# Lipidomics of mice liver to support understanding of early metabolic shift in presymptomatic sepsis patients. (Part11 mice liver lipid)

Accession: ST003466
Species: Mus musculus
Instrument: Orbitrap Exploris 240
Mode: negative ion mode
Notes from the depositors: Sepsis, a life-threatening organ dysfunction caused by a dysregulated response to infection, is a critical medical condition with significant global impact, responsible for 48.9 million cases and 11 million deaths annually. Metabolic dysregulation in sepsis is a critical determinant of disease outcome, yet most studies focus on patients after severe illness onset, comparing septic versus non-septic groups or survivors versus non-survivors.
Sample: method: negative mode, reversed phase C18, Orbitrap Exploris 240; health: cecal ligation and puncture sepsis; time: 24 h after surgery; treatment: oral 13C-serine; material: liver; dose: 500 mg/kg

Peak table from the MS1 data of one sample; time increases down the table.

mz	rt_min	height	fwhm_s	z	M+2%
1272.206	13.63	3.9e5	5	-	-
905.228	13.64	1.2e6	5	-	-
861.183	13.64	1.0e6	3	-	-
907.227	13.64	9.9e5	5	1	-
1031.156	13.64	6.4e5	5	-	-
863.182	13.64	6.3e5	3	-	-
967.633	13.64	6.0e5	3	1	-
901.652	13.64	4.6e5	3	-	-
639.128	13.64	4.0e5	3	-	-
1011.133	13.64	3.8e5	7	-	-
916.635	13.64	3.6e5	3	-	-
789.144	13.64	2.6e5	3	-	-
983.616	13.64	2.4e5	3	-	-
1097.201	13.65	1.0e6	7	1	-
1263.178	13.65	3.8e5	5	-	-
1325.197	13.65	2.0e5	16	-	-
1151.189	13.66	1.0e6	5	-	-
1264.178	13.66	5.1e5	5	-	-
1181.193	13.66	4.1e5	13	-	-
860.638	13.66	4.0e5	5	1	-
1254.146	13.66	2.9e5	5	1	-
1275.209	13.66	2.6e5	6	1	59
1257.145	13.66	2.6e5	3	-	-
1023.218	13.66	2.1e5	4	-	-
1184.196	13.66	1.8e5	3	-	-
1103.183	13.66	1.7e5	7	-	-
1289.172	13.67	4.7e5	7	-	-
1185.187	13.67	2.6e5	3	1	75
1214.158	13.67	2.4e5	6	1	70
1253.150	13.67	2.3e5	4	-	-
1212.154	13.67	2.1e5	5	-	-
1159.238	13.68	9.9e5	4	1	-
1228.224	13.68	4.4e5	3	-	-
221.025	13.68	4.3e5	18	-	-
1291.171	13.69	4.6e5	7	-	-
1227.223	13.69	3.1e5	5	-	-
1293.163	13.69	2.2e5	5	1	-
1240.171	13.69	1.6e5	3	-	-
1405.133	13.69	1.3e5	3	-	-
1277.101	13.70	1.0e6	7	-	-
